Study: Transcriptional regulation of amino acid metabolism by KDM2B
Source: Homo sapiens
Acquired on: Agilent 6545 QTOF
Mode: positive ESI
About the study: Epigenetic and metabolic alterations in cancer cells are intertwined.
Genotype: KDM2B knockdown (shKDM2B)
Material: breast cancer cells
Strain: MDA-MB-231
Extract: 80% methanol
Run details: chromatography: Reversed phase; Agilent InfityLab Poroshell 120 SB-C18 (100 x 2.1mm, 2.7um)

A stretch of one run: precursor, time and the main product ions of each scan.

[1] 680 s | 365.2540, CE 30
LOW, below 15% at m/z 58.0660	140.1440	97.0653	123.0802	113.0601	57.0708	323.8565	278.0901	88.0762	307.2139.
MID, 15-50% at m/z 321.1979.
HIGH, above 50% of base peak at m/z 320.1955.

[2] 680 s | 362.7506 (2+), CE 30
LOW, below 15% at m/z 99.0442	97.0653	136.0623	101.0602	202.1244	97.7345	176.1291	159.1213	157.0869	125.0965	142.1222	72.0817	237.1344	88.0762	59.0502	251.0491	95.0862	501.4232	115.0752	81.4311	120.2648	109.0646	686.2467	368.7284	111.0443	108.0529	159.2242	420.8260	604.9408	57.0345	110.3088.
MID, 15-50% at m/z 70.2462	113.0606	116.1077	98.0975.
HIGH, above 50% of base peak at m/z 158.1172.

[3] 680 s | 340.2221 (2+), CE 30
LOW, below 15% at m/z 159.1212	113.0600	98.0974	176.1288	125.0963	59.0502	142.1236	193.1233	72.0817	57.0345	99.0806	81.0706	124.1122	89.0604	85.0652	221.1169	69.0706	58.0659	103.0757	87.0448	175.1112	239.1273	165.0905	137.0963.
MID, 15-50% at m/z 116.0708.
HIGH, above 50% of base peak at m/z 158.1188.

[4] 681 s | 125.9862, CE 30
LOW, below 15% at m/z 71.0771	106.0704.
MID, 15-50% at m/z 70.0973.
HIGH, above 50% of base peak at m/z 84.9605.

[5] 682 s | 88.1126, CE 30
LOW, below 15% at m/z 72.9988	56.0507	69.0706	60.0817	72.0451	68.0503.
HIGH, above 50% of base peak at m/z 70.0662.

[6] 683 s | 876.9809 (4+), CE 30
LOW, below 15% at m/z 1376.2397	917.1564	885.4769	812.7793	879.1350	885.1483	812.4277	1132.6301	917.4813	1113.6036	917.8240	841.7793	473.2549	835.1246	1375.2046	835.7888	812.1040	1040.5682	835.4452	1096.6008	1376.7537	836.1098	841.1079	530.2899	557.3173.
MID, 15-50% at m/z 884.4714	884.7977	1326.1886	1325.7037	1375.7302	884.1215	878.7825	335.1779	841.4477	1326.6912.
HIGH, above 50% of base peak at m/z 334.1784.

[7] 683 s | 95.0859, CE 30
MID, 15-50% at m/z 55.0551.
HIGH, above 50% of base peak at m/z 95.0860	67.0550.

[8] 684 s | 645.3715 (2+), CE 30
LOW, below 15% at m/z 186.0875	920.5282	1062.6066	801.4408	114.0552	230.1580	188.1026	370.1705	949.5107	299.1347	465.7491	509.2890	460.7645	763.4679	120.0811	1035.6022	991.5941	921.5251	171.0771	931.4820	474.7639	183.1492	565.8276	690.3577	466.2570	517.2939	673.3376	692.4324	802.4263	517.7982	932.4760.
MID, 15-50% at m/z 1033.5814	1034.5916	1061.5875	948.5179.
HIGH, above 50% of base peak at m/z 229.1541.

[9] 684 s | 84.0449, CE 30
LOW, below 15% at m/z 74.8781	56.9655.
MID, 15-50% at m/z 56.0506	55.0552.
HIGH, above 50% of base peak at m/z 84.0453.

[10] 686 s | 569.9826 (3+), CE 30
LOW, below 15% at m/z 188.1046	211.1423	460.7649	1035.5883	299.1340	949.5594	461.2812	706.4075	171.0770	611.7717	452.2635	688.4000	357.5910	269.3214	250.3713	146.6381	137.3081	118.5790.
MID, 15-50% at m/z 175.1184	648.3503	183.1494	705.4113	798.4506	186.0876	798.9644	705.9091	760.4472	550.2968	437.2150	324.1828	797.9587	789.9385.
HIGH, above 50% of base peak at m/z 647.3464.

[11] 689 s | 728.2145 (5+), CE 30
MID, 15-50% at m/z 471.2077	812.4064	812.9108	761.3826	779.9475	780.4435	878.5443	780.1954	879.0631	808.4727	747.9728	854.4760	297.1953	761.9009	816.4897	808.7343	868.9664	410.2778	817.4865	952.0896	523.3630	941.5345	797.9156	848.8421	691.4246	941.2057	883.1810	931.8819	951.5883	914.8775	804.5191	261.1611	690.6666.
HIGH, above 50% of base peak at m/z 358.1226	295.1307	811.9062.

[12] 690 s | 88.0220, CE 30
LOW, below 15% at m/z 72.9987	69.0705	56.0502	60.0817	68.0503.
HIGH, above 50% of base peak at m/z 70.0661.

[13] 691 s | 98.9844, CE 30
LOW, below 15% at m/z 71.0498	83.0861	55.0551	70.0662	82.0296	57.0708	72.0451	79.9003.
HIGH, above 50% of base peak at m/z 98.9844.

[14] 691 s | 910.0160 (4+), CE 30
LOW, below 15% at m/z 997.5688	958.5868	359.1285	958.2491	903.8499	1071.9506	921.2090.
MID, 15-50% at m/z 471.2097	295.1311	808.4714	808.7101	780.4413	780.1948	1040.5992	808.9697	920.8980	1039.9302	941.5349	941.2078	297.1907	779.9537	803.9526	914.8726	804.2108	1039.5874	996.9023	1071.6171	780.7056	261.1606	260.1076	836.7479	883.5327	1056.9510	1077.9293	915.2186.
HIGH, above 50% of base peak at m/z 358.1233.

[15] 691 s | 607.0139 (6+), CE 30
MID, 15-50% at m/z 2178.7639	674.4484	622.3989	297.1904	576.8197	830.5201	1741.3781	704.8605	335.5041	560.9161	518.8950	274.9628	283.8564.
HIGH, above 50% of base peak at m/z 295.1312.

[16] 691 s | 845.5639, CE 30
MID, 15-50% at m/z 797.9755	788.4661	401.1710	520.2653	669.9193	676.3795	604.8839	733.9515.
HIGH, above 50% of base peak at m/z 732.9510	733.4606	668.9131	796.9943	797.4866	669.4072	604.3873.

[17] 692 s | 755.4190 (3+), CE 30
LOW, below 15% at m/z 856.4459	1710.8402	276.1734	1149.6676	270.1112	537.3790	1709.9010	433.1766	911.9714	296.1968	442.3054	405.1790	772.3800	1277.6920	562.2162	966.4322	967.4589	1498.7996	837.3956	709.2831	875.5145	709.4085.
MID, 15-50% at m/z 727.4285	874.5052	855.9407	1001.5836	1148.6672	187.1442	197.1277	855.4246	228.1702	1002.6086	215.1382	555.3883.
HIGH, above 50% of base peak at m/z 726.4268	873.5017.

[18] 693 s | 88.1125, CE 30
LOW, below 15% at m/z 72.9987	56.0506	69.0706	60.0817	72.0451	68.0503.
HIGH, above 50% of base peak at m/z 70.0661.

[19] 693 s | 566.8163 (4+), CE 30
LOW, below 15% at m/z 219.4149	196.5802	186.8798	215.1382.
MID, 15-50% at m/z 727.4327	874.4835	173.1284	855.4483	270.1786	911.9714	562.2162	235.2614.
HIGH, above 50% of base peak at m/z 726.4294	873.5032.

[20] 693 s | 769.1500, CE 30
MID, 15-50% at m/z 676.3832	733.9542	604.8943	401.1710	654.1207	669.9193	630.3232	525.9846	525.6529.
HIGH, above 50% of base peak at m/z 668.9142	732.9531	733.4608	669.4089	604.3878.

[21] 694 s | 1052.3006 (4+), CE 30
MID, 15-50% at m/z 1260.6671	1116.2970	1154.6005	1153.9681	1083.9337	1116.6056	1154.2656	1083.5953	1116.9242	1050.2175	530.2552	955.4980	970.0324	1154.9354	1084.2384	1050.5726	1121.6122	1433.7452	988.5167	956.1707	1731.4271	1481.7751	955.8343	1121.9329	988.8410	1384.6853	947.7578	1293.6501	1419.2332	913.5142.
HIGH, above 50% of base peak at m/z 314.1523	416.2115	1293.3413	1292.6798	1261.0068	1293.0326.

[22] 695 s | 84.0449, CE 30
LOW, below 15% at m/z 71.9524	53.0397	56.9655	68.0248.
MID, 15-50% at m/z 56.0506	55.0552.
HIGH, above 50% of base peak at m/z 84.0453.

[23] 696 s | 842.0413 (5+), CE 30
MID, 15-50% at m/z 1083.9338	1050.5728	1154.6377	906.1482	970.0038	787.9205	1153.9310	988.8411	1154.9354	948.0070	812.6971	807.4271	906.8212	1154.2657	812.9388	907.4691	866.2276	1121.8973	1013.2000	1116.6057	989.1951	1083.5955	1432.7675	913.5143	988.1926	836.4310	1121.6123	3723.7354	866.4694	1159.6404	916.0071	710.3771	911.2403	1050.8958.
HIGH, above 50% of base peak at m/z 314.1525	416.2134.

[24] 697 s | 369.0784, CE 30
LOW, below 15% at m/z 262.0240	288.1130	123.0440	276.0386	287.1046	58.0659	153.0004	165.0926.
MID, 15-50% at m/z 275.0359.
HIGH, above 50% of base peak at m/z 261.0209	369.0779.

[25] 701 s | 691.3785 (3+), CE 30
MID, 15-50% at m/z 593.3276	200.0720	325.1880	715.3955	230.1504	221.0911	852.4661	677.3819	828.4584	784.4293	299.1732	739.3753	616.3175	602.3384	245.0907	593.8210	554.2852	175.0872	514.3069	677.8838	262.1165	829.4544	186.0876	373.1939	234.1259	358.1753	382.2089	343.1996.
HIGH, above 50% of base peak at m/z 246.0764	414.2402	263.1010	280.1286	396.2245	166.0872	228.1346	513.3004.

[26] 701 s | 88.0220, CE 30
LOW, below 15% at m/z 72.9987	69.0707	56.0506	60.0817	68.0503.
HIGH, above 50% of base peak at m/z 70.0661.

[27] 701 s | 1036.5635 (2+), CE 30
LOW, below 15% at m/z 1128.6281	682.3585	326.1905	667.3614	554.2975.
MID, 15-50% at m/z 280.1288	228.1345	715.3918	616.3091	852.4592	299.1732	343.1985	263.1010	246.0762	415.2407	1381.7579	501.2845	1167.6217	602.3383	828.4809	677.3818	965.5494	382.2089	495.2925	614.3774	716.4131	829.4770	397.2299	739.3752	169.1327	1244.6469.
HIGH, above 50% of base peak at m/z 414.2374	396.2249	230.1508	325.1870	513.2988.

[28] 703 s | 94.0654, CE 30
LOW, below 15% at m/z 53.0394	67.0551	91.0551	61.0292.
HIGH, above 50% of base peak at m/z 94.0656.

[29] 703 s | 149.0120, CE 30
MID, 15-50% at m/z 121.0289.
HIGH, above 50% of base peak at m/z 84.9604.

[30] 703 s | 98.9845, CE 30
LOW, below 15% at m/z 55.0551	83.0861	70.0662	71.0498	80.9745	58.0659	56.0506.
HIGH, above 50% of base peak at m/z 98.9844.

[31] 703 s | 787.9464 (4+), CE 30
LOW, below 15% at m/z 1468.7677	936.5446	899.5078	842.4496	227.1767	1469.7850	969.1997	892.4869	943.0130	942.5229	1012.5666.
MID, 15-50% at m/z 975.8654	855.8242	671.3840	855.4945	937.1884	856.1572	728.9208	937.5135	898.8691	898.5105	631.3719	898.1827	936.8674	671.8797	1012.8949	976.2137	899.1752	1013.2242	856.4908	937.8314.
HIGH, above 50% of base peak at m/z 975.2101	975.5521	727.9146	728.4176	974.8701.

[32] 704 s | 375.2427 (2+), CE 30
LOW, below 15% at m/z 140.1438	113.0602	115.0765	98.0975	127.0755	97.0653	72.0817	159.1213	84.0534	88.0762	123.0802	55.0551	169.0869	81.0706	176.1268	398.2532	153.0920	109.0656	125.0965	69.0712	597.4056.
MID, 15-50% at m/z 58.0659	116.1076.
HIGH, above 50% of base peak at m/z 83.0501	158.1169.

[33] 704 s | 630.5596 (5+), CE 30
LOW, below 15% at m/z 615.3411	447.9233	1110.6027	448.2567	711.3745	662.8711	573.8225	672.8895	615.8387	848.9828	448.5914	733.9516	663.3732	1111.6326	1468.7694	684.4086	227.1731	727.9166	674.8972	662.3858	940.5215	566.3095	683.9164	849.4758	790.4648	230.0780	728.4197.
MID, 15-50% at m/z 614.8364	622.8535	847.9722	672.3757	573.3135	623.3592	848.4899.
HIGH, above 50% of base peak at m/z 671.3832	671.8784.

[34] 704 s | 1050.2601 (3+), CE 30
LOW, below 15% at m/z 936.8586	1259.6909	1045.2546	1260.7019	1696.9597	1045.5845	1324.7338	936.5358	632.3821	860.8340	1007.2167	1238.7261	1006.9026	1035.9354	937.1926	1013.9037.
MID, 15-50% at m/z 1013.2259	1012.8940	1694.9214	898.5115	1695.9757	898.8683	1012.5632	728.9224	631.3733	898.1779	1013.5582	1260.2067	671.3843	1044.5895	671.8781	1044.9103	899.1750.
HIGH, above 50% of base peak at m/z 1050.2495	727.9152	728.4185.

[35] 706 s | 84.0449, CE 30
LOW, below 15% at m/z 55.0552	56.9659	53.0394.
MID, 15-50% at m/z 56.0506.
HIGH, above 50% of base peak at m/z 84.0453.

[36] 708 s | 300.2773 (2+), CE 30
LOW, below 15% at m/z 264.2341	348.2901	487.4327	321.2740	141.1468	347.2944	207.6707	59.0694	374.3040	89.0604.
MID, 15-50% at m/z 300.2803	486.4341	263.7338	461.4136.
HIGH, above 50% of base peak at m/z 58.0663	140.1438	460.4096.

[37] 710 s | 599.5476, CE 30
LOW, below 15% at m/z 58.0659	487.4219	486.4330	461.4129	348.2848	141.1469	488.4232	84.0812	86.0977	237.0998	337.9481.
MID, 15-50% at m/z 140.1437	460.4182.
HIGH, above 50% of base peak at m/z 599.5444.

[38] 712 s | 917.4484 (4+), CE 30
MID, 15-50% at m/z 922.8024	922.4568	983.1736	1384.1968	923.4674	982.8228	884.7764	310.1404	399.1894	878.3961	358.1623	328.1493	884.4520	885.1259	1383.2205	1287.6693	733.1226	982.5015	856.0892	1044.5592	1326.1566	375.1847	528.2344	2524.5791	1384.6853	1036.4735	804.9088	1251.5890	1571.7468	989.4902	1055.5315	1018.4510	801.4116.
HIGH, above 50% of base peak at m/z 923.1462	262.1046	1383.7085.

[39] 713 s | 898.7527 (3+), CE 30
LOW, below 15% at m/z 256.1468	785.3260	298.1745.
MID, 15-50% at m/z 941.4232	635.3361	431.2081	276.1734	204.1343	351.2003	1072.4503	1037.4872	211.1452	559.3069	370.1763	942.4120	185.0924	432.2119	765.3835	247.1451	501.2207	243.1337	502.2119	481.2045	238.1210	655.3285	924.3731	425.2159	280.1643	567.7824	931.3966	187.1078.
HIGH, above 50% of base peak at m/z 634.3306	1134.5502	284.1383	1135.5292	219.1505.

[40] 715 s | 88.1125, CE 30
LOW, below 15% at m/z 72.9987	60.0817	56.0506	72.0451	69.0706	68.0503	71.0691.
HIGH, above 50% of base peak at m/z 70.0662.
